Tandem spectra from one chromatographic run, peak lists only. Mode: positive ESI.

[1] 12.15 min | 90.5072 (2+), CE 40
# vs (70-100%)
57.935	72.081	115.964
# s (30-70%)
56.965	88.004	98.961
# m (10-30%)
50.582	55.536	57.243	58.505	70.104	116.972	125.389	133.974	134.552	162.072	178.285

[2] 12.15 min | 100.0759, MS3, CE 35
# vs (70-100%)
100.076
# s (30-70%)
56.050
# m (10-30%)
57.812	58.958	73.851

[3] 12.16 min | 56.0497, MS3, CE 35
# vs (70-100%)
56.003	56.050

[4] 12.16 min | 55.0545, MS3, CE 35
# vs (70-100%)
50.546

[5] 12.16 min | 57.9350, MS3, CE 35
# vs (70-100%)
50.483	50.924	54.191	54.491	54.889	56.310
# s (30-70%)
50.541

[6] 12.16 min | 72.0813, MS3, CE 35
# vs (70-100%)
50.318	50.820	53.440	54.377	56.056	56.207	56.516	58.125	58.886	59.689	62.487	63.626	64.038	65.187

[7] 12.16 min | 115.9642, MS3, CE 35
# vs (70-100%)
52.589	56.128	65.967

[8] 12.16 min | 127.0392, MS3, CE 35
# vs (70-100%)
127.039
# m (10-30%)
53.039
# w (0-10%)
69.504

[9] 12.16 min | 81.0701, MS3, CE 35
# vs (70-100%)
69.518	70.904	71.558	79.054

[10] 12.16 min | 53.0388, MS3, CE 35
# vs (70-100%)
51.024

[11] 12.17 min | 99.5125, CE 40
# vs (70-100%)
56.050	62.038

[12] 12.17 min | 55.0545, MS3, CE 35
# vs (70-100%)
50.833	53.083	53.448	53.526

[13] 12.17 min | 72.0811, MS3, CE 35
# vs (70-100%)
72.081
# m (10-30%)
55.055	56.050	57.058	70.065

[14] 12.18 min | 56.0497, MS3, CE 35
# vs (70-100%)
56.050
# s (30-70%)
51.134	51.632	52.229
# m (10-30%)
50.253	50.753	51.705	51.718

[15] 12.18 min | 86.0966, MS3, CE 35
# vs (70-100%)
54.390	56.399	62.988

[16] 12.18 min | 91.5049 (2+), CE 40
# vs (70-100%)
59.931	65.039	117.960	178.280
# s (30-70%)
53.435	57.241	58.652	148.182

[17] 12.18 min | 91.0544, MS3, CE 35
# vs (70-100%)
50.141	61.751	85.740

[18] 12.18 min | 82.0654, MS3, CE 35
# vs (70-100%)
55.055
# s (30-70%)
53.701

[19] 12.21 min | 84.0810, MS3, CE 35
# vs (70-100%)
50.406	50.804	51.293	51.667	51.925	53.516	55.280	55.492	56.862	56.977	61.531	61.851	70.844	71.555	71.900	74.857	74.888	76.203	79.404	79.897	81.784

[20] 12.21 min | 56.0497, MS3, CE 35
# vs (70-100%)
50.267	50.848	51.035	51.386	52.593	54.098

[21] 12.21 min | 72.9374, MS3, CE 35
# vs (70-100%)
50.165	51.247	52.757	54.547	56.706	60.003	60.161	60.649	62.098	62.622	62.968	64.271	65.337	66.113	72.938
# s (30-70%)
52.322	53.355

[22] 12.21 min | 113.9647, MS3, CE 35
# vs (70-100%)
54.685	55.181	102.554

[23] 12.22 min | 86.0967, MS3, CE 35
# vs (70-100%)
86.097
# s (30-70%)
50.577	50.724	50.961	51.438	53.081	58.856	58.911	59.540	62.855	66.650	69.095	69.238	84.370
# m (10-30%)
50.711	52.425	56.188	63.862	66.460	71.007	79.604

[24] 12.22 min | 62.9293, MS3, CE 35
# vs (70-100%)
50.192	50.275	51.028	51.379	51.928	53.084	53.648	53.759	54.068	54.823	56.186	56.972	60.480	60.552

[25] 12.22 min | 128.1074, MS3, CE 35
# vs (70-100%)
54.318	55.374	68.325	123.949

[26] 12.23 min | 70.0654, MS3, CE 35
# vs (70-100%)
70.065
# w (0-10%)
56.203

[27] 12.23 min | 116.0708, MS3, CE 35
# vs (70-100%)
87.996	98.566

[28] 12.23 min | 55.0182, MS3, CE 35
# vs (70-100%)
50.415	51.070

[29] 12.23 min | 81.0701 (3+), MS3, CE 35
# vs (70-100%)
178.288
# s (30-70%)
115.054	128.062
# m (10-30%)
69.729	118.206

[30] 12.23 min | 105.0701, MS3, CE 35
# vs (70-100%)
79.055	95.049	105.070
# s (30-70%)
52.764

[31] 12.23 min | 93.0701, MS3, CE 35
# vs (70-100%)
53.178	59.685	71.166	71.383	73.760	75.528	77.038	86.635	91.054
# s (30-70%)
50.314	50.796	54.238	64.084	68.121	69.498	69.700	72.284	74.596	83.490	89.953	90.125

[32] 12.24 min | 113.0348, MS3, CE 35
# vs (70-100%)
70.739

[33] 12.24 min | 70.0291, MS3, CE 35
# vs (70-100%)
50.827	51.478	51.888	52.681	55.697	58.322	59.631	60.672	61.384

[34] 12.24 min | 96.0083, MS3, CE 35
# vs (70-100%)
54.187	77.977	85.684

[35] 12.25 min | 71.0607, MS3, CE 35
# vs (70-100%)
71.061
# s (30-70%)
56.038
# m (10-30%)
59.089

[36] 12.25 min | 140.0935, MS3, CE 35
# vs (70-100%)
71.061	140.093
# s (30-70%)
70.040	137.945

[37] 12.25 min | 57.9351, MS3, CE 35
# vs (70-100%)
51.406	57.935
# s (30-70%)
53.837	55.841	56.219

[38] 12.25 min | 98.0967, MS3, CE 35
# vs (70-100%)
98.097
# s (30-70%)
70.065
# m (10-30%)
66.281	72.504	92.186

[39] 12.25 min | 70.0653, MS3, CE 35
# vs (70-100%)
50.950	54.867	55.203	55.889	56.814	59.930	60.358	63.314	65.381	65.877	70.065
# s (30-70%)
59.775

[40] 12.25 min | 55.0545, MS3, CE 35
# vs (70-100%)
50.437

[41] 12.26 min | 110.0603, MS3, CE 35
# vs (70-100%)
110.058
# s (30-70%)
69.854	81.782

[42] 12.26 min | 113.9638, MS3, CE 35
# vs (70-100%)
72.937
# m (10-30%)
54.888	58.426	87.920	98.459

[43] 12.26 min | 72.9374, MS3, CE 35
# vs (70-100%)
55.935	72.937
# s (30-70%)
56.715	70.447

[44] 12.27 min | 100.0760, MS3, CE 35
# vs (70-100%)
100.076
# s (30-70%)
56.050
# m (10-30%)
55.054	84.674

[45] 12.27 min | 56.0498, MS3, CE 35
# vs (70-100%)
56.050
# s (30-70%)
56.275

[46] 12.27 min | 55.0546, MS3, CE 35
# vs (70-100%)
50.576	52.526	52.534

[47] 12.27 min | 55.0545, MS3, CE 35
# vs (70-100%)
50.602	51.646	52.603

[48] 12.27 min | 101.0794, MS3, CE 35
# vs (70-100%)
101.161

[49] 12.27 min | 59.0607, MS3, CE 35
# vs (70-100%)
50.358	50.851	56.019	56.195
# s (30-70%)
51.570	52.093

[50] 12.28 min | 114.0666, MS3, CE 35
# vs (70-100%)
51.994	59.057	79.089

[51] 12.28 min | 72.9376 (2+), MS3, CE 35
# vs (70-100%)
51.787	72.938	137.373

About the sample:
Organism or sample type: Homo sapiens
Mass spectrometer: Thermo Fusion Tribrid Orbitrap
Study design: Untargeted metabolomics of human feces was used to find candidate activators of the aryl hydrocarbon receptor produced by gut microbiota. Feces came from people at risk for cardiovascular disease in a crossover feeding trial with defined diets.
Extract: 80% methanol with 0.1% formic acid
Material: feces
Sample: chromatography: Reversed phase; BEH C18 column (2.1 × 100 mm, 1.7 µm particle size; ); treatment: defined diet
Dataset: Global profiling for human feces
